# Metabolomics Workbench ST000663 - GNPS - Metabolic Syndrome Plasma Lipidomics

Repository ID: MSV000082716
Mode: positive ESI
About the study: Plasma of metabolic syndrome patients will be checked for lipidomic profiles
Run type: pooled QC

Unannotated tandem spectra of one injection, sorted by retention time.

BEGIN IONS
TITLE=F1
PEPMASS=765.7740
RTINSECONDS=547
580.535 100
102.128 71
765.771 64
705.508 15
664.679 14
245.218 6
END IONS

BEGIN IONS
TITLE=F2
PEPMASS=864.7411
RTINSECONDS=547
829.708 100
573.486 11
549.485 10
575.495 9
829.754 7
301.143 6
864.735 5
605.445 5
575.522 4
565.414 4
547.482 4
END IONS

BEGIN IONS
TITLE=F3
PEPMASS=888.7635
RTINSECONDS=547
853.727 100
888.757 61
597.490 21
575.501 15
573.493 8
591.488 7
571.476 5
601.515 5
617.499 4
END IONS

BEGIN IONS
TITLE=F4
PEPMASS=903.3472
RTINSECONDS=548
88.112 100
903.354 70
601.500 38
869.669 35
89.116 7
END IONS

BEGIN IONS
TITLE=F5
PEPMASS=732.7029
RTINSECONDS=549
732.703 100
355.069 44
356.075 39
371.101 37
281.049 33
223.067 25
357.074 25
283.046 22
373.102 19
342.022 18
343.014 15
370.353 14
297.084 13
372.100 13
END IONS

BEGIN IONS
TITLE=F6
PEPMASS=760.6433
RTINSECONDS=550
760.640 100
184.072 81
573.487 17
461.356 16
601.524 15
463.376 14
489.400 8
743.616 8
601.503 6
371.095 6
545.461 5
519.436 4
465.389 3
341.027 3
END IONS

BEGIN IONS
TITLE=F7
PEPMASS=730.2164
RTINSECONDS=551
355.070 100
371.102 71
730.210 57
429.084 55
445.119 44
281.051 44
223.064 34
297.081 26
369.350 23
341.021 20
299.061 17
207.028 13
267.001 11
225.041 9
END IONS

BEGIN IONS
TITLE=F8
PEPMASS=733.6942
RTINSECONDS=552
733.701 100
88.113 11
184.071 10
698.613 8
356.071 8
372.109 7
281.061 6
371.104 6
267.007 4
283.048 4
373.093 4
299.066 4
297.084 4
372.364 3
END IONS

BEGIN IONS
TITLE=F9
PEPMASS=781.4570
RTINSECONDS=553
781.452 100
598.520 9
577.459 7
779.046 7
549.479 5
633.516 5
578.493 5
521.412 4
550.486 4
407.422 4
257.119 3
762.663 3
721.439 3
693.589 3
END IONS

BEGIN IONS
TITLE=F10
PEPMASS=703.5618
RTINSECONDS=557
703.564 100
685.565 20
615.460 19
397.278 18
356.068 14
323.204 10
184.077 9
615.497 8
369.353 8
355.069 7
341.204 7
430.094 6
668.191 6
335.218 6
END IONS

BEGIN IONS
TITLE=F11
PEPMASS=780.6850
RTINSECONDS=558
780.679 100
745.615 17
633.527 16
577.505 16
257.116 14
597.481 11
549.488 10
577.466 9
721.492 9
577.535 7
102.128 6
509.407 5
778.045 4
763.609 4
END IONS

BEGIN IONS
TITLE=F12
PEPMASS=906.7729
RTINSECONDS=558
906.775 100
429.089 23
355.071 19
605.471 18
577.522 15
633.501 14
595.466 12
597.492 11
341.017 11
871.729 10
221.080 9
281.052 8
615.490 7
579.541 6
END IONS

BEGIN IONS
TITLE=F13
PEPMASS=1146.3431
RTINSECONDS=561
1146.357 100
1111.291 66
445.115 60
355.070 56
429.081 41
371.104 40
503.106 28
341.010 24
297.085 17
281.052 12
716.504 11
519.149 9
223.057 9
299.058 9
END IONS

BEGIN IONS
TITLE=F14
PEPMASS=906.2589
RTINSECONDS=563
906.256 100
429.088 41
355.069 30
341.017 11
281.050 8
221.084 8
503.107 5
889.231 4
295.102 3
415.034 3
359.027 3
299.062 2
400.984 2
207.031 2
END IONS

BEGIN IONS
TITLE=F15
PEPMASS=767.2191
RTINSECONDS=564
371.096 100
355.072 92
767.222 65
297.077 33
281.054 30
223.064 26
266.992 23
429.103 22
207.034 19
445.117 18
359.035 15
341.025 11
429.075 10
281.037 10
END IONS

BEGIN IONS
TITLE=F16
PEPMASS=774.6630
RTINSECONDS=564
774.660 100
756.550 52
184.072 34
756.716 25
88.113 15
756.578 9
561.497 7
547.473 7
264.261 5
479.415 5
END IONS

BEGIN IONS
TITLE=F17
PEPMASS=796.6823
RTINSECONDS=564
620.512 100
707.633 34
184.077 10
END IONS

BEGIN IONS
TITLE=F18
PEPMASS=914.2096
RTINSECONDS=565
914.221 100
783.610 11
797.620 9
617.526 6
358.064 5
361.020 5
614.495 4
615.488 3
895.728 3
433.088 3
356.076 2
629.453 2
317.205 2
434.085 2
END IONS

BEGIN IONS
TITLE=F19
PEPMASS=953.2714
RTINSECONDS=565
953.277 100
371.098 25
355.068 22
281.051 8
503.108 6
359.028 5
445.108 5
299.055 5
429.078 4
341.041 4
429.095 3
917.760 3
917.708 3
59.064 3
END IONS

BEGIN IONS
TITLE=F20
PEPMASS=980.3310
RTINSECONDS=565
980.332 100
88.113 49
897.751 4
89.116 4
END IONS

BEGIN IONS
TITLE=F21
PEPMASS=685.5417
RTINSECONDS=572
685.549 100
317.208 11
341.017 5
430.084 4
370.354 4
429.085 2
683.347 2
355.072 2
369.353 2
342.006 2
401.985 1
650.596 1
356.084 1
429.735 1
END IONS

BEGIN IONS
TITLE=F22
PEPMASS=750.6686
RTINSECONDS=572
750.665 100
88.113 20
549.488 17
477.392 10
479.398 4
491.413 4
563.490 2
733.592 2
577.523 2
451.369 2
521.452 1
563.514 1
591.550 1
563.548 1
END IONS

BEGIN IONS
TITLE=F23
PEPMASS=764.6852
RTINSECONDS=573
493.424 100
547.466 79
521.453 56
519.440 50
465.391 50
467.408 33
575.502 33
579.533 20
491.403 14
102.127 10
747.659 5
END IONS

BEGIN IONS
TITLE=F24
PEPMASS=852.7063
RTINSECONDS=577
852.700 100
597.478 14
817.703 14
599.519 9
184.076 7
531.435 6
835.674 6
835.693 6
817.666 6
770.653 5
819.625 5
533.453 5
585.479 4
581.470 4
END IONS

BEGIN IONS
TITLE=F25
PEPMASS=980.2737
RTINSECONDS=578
980.274 100
429.088 33
503.107 29
355.070 22
281.051 18
341.018 9
221.084 9
963.251 7
415.037 7
299.062 5
295.103 5
369.122 3
977.125 2
359.028 2
END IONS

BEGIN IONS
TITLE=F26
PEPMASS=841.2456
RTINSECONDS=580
841.245 100
355.069 100
371.101 67
281.051 48
429.087 44
445.120 35
341.017 35
519.438 25
266.997 22
521.448 19
543.445 19
823.667 17
223.063 17
503.098 15
END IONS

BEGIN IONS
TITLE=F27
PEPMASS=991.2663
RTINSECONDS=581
991.256 100
355.073 38
341.021 15
281.061 10
371.099 10
445.130 9
519.153 9
429.090 9
986.233 8
223.064 6
297.086 6
372.106 5
299.075 5
281.047 5
END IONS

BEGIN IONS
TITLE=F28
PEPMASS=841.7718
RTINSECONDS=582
355.070 100
371.100 82
281.050 44
429.086 36
445.119 35
341.018 32
522.458 28
602.518 27
824.690 26
356.068 25
223.061 21
574.489 20
266.999 17
521.448 16
END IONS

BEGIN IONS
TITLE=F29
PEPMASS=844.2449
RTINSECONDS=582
844.241 100
355.069 68
371.100 61
357.065 41
373.097 41
356.071 40
372.100 32
281.053 29
505.112 26
445.120 26
429.086 23
446.118 23
223.061 22
297.081 22
END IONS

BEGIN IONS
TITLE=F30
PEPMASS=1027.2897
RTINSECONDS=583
1027.286 100
371.100 27
355.069 23
445.117 19
429.086 12
341.014 11
281.050 6
519.139 6
503.095 6
223.062 4
297.082 4
429.373 3
266.995 3
445.362 2
END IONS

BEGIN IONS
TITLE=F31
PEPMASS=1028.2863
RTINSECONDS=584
1028.273 100
371.099 33
355.068 27
445.118 18
429.085 14
446.120 10
356.070 9
341.014 9
372.099 7
281.049 7
430.089 5
373.101 5
297.082 4
223.067 4
END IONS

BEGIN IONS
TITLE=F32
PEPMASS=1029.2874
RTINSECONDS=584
1029.277 100
371.101 34
355.069 29
372.100 18
445.117 17
356.068 14
429.088 14
446.119 13
373.101 12
341.017 8
430.088 8
357.067 8
431.087 7
281.050 7
END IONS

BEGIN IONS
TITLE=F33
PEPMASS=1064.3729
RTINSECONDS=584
371.103 100
355.068 73
1064.379 71
102.130 63
445.119 56
281.054 49
297.085 34
429.090 23
503.102 19
415.030 6
223.068 4
END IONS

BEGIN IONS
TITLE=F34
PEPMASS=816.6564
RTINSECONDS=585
519.439 100
521.455 80
599.502 61
799.678 49
545.455 44
573.486 39
571.469 37
517.423 34
601.518 24
543.440 21
547.471 17
575.502 9
781.668 8
261.221 7
END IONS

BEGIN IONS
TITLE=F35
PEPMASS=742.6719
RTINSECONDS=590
742.677 100
468.414 35
469.416 30
553.505 29
525.482 26
497.448 22
552.507 20
524.473 16
496.433 12
627.565 10
496.456 10
467.421 7
495.443 6
523.471 5
END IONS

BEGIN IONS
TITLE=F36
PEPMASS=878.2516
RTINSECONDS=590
878.256 100
355.069 98
371.102 82
445.118 42
429.090 39
341.017 29
281.051 28
223.063 17
297.083 13
267.000 12
503.108 9
571.476 8
359.029 8
299.060 7
END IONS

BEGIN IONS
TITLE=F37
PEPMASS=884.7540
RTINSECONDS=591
867.702 100
277.212 21
575.501 17
275.196 14
867.673 13
611.461 11
867.723 8
END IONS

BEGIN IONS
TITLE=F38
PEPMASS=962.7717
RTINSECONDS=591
962.770 100
651.535 21
649.507 6
627.540 5
945.769 4
876.677 4
653.547 4
517.341 4
432.310 4
88.113 4
860.694 4
945.741 3
457.350 3
927.804 2
END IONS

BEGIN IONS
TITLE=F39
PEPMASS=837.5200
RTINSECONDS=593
837.519 100
547.470 18
575.512 14
519.437 13
521.460 7
549.483 7
357.069 6
495.431 5
493.418 4
578.508 4
577.520 4
519.416 4
578.552 3
495.450 2
END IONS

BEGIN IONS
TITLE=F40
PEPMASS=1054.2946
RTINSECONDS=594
1054.291 100
355.070 34
429.088 28
503.107 27
281.051 17
1037.267 13
221.084 12
577.126 10
341.018 8
295.103 7
415.037 7
299.062 5
369.122 5
1050.902 4
END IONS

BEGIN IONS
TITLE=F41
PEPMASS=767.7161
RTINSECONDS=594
494.428 100
493.420 62
552.503 60
578.523 57
522.459 46
550.489 43
468.414 35
496.453 34
467.409 33
495.440 33
524.485 31
551.503 26
523.473 24
577.523 20
END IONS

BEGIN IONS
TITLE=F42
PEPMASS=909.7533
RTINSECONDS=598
909.757 100
899.707 31
600.497 14
429.080 10
899.686 5
604.538 4
59.063 4
849.697 3
225.034 3
372.103 2
355.070 2
563.513 1
562.505 1
END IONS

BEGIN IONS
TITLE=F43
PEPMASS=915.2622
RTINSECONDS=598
915.258 100
355.070 81
371.100 70
429.089 37
445.118 37
603.537 28
281.050 23
341.017 21
601.517 16
297.082 11
266.997 11
88.112 11
223.062 10
503.109 10
END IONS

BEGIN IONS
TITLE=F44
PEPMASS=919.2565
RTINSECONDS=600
573.481 100
919.265 62
597.492 56
645.490 35
623.504 34
603.537 31
313.272 28
357.066 28
901.725 26
372.108 22
599.508 21
601.505 19
373.092 17
446.106 17
END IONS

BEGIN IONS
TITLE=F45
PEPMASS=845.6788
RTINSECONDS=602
548.474 100
550.490 98
574.491 80
600.504 79
828.711 78
572.475 72
547.470 64
549.487 58
573.484 42
546.458 38
571.471 35
599.500 34
576.504 32
602.520 22
END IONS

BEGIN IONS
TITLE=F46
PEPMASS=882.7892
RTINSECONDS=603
561.486 100
865.717 74
623.503 38
587.503 31
585.484 31
864.823 31
563.501 26
197.081 23
597.486 20
589.521 16
549.486 13
611.498 11
198.083 10
601.511 10
END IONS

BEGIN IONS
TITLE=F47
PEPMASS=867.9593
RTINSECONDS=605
579.519 100
578.531 78
580.523 50
575.500 44
594.495 34
850.822 27
535.484 21
587.483 7
END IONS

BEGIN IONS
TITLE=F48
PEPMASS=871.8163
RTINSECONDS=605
576.505 100
574.490 94
598.491 81
854.729 81
575.501 54
573.486 51
600.505 41
597.486 38
599.502 19
572.475 19
836.717 13
571.470 11
602.520 9
261.222 8
END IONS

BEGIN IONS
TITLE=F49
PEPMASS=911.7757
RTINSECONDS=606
911.773 100
599.503 31
597.485 19
601.518 18
59.063 4
337.276 4
879.761 3
573.484 3
589.504 3
896.774 3
263.244 3
577.513 3
861.717 2
578.526 2
END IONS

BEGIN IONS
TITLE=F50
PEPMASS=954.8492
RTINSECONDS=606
355.070 100
371.102 84
356.071 60
372.102 47
357.068 46
429.088 41
373.100 39
281.051 35
445.120 35
341.018 32
430.090 26
431.088 25
446.120 23
447.118 22
END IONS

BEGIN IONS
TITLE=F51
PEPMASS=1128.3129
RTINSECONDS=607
1128.310 100
429.088 31
355.070 27
503.107 15
1111.287 13
281.051 11
221.085 9
295.103 6
341.018 6
577.125 5
369.122 5
415.037 4
299.062 3
651.142 3
END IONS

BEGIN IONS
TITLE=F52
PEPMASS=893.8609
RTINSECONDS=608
893.859 100
88.113 64
577.521 60
846.664 57
580.513 54
606.543 48
578.525 37
605.543 34
876.735 33
806.540 32
604.529 27
876.842 25
828.701 24
605.531 21
END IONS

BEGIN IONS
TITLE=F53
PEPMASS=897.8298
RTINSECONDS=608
600.505 100
880.745 86
602.520 74
598.490 61
599.502 54
601.518 39
597.485 33
576.503 13
862.734 10
624.503 9
626.520 9
575.502 7
574.489 6
261.221 5
END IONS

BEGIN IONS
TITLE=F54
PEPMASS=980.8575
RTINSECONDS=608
980.858 100
963.727 24
102.128 24
291.236 3
655.494 2
963.785 2
341.017 2
920.681 1
655.510 1
END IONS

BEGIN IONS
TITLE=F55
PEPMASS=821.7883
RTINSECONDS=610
548.475 100
576.507 88
524.475 72
547.472 51
522.460 50
550.491 45
523.472 43
575.503 38
521.456 31
549.487 23
578.521 17
604.538 13
577.518 8
804.715 6
END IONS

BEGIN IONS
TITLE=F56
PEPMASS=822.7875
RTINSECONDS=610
549.479 100
548.474 91
577.508 90
576.504 71
524.473 70
523.464 67
525.477 65
522.458 41
551.493 40
550.489 38
547.468 28
575.502 17
521.454 16
579.524 14
END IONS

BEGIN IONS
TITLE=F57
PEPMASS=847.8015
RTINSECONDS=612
550.489 100
574.490 84
576.505 79
549.487 62
602.521 54
548.475 53
573.486 44
575.501 42
547.471 31
830.730 24
601.517 22
578.519 5
812.717 5
552.505 4
END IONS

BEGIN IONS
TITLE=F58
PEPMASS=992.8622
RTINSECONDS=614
992.857 100
88.113 24
355.068 14
357.070 11
371.101 10
373.100 10
356.070 9
372.103 7
431.085 6
429.091 5
358.068 5
447.119 5
341.016 5
374.101 5
END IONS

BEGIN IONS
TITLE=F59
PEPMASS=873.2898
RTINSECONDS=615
575.501 100
599.502 81
573.487 32
855.742 28
601.518 22
577.518 16
263.238 4
END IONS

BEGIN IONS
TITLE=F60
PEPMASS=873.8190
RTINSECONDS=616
576.504 100
600.506 90
575.502 79
856.744 79
599.502 62
574.491 50
602.521 38
573.487 31
578.522 30
601.519 20
577.518 19
838.733 11
263.237 8
870.964 7
END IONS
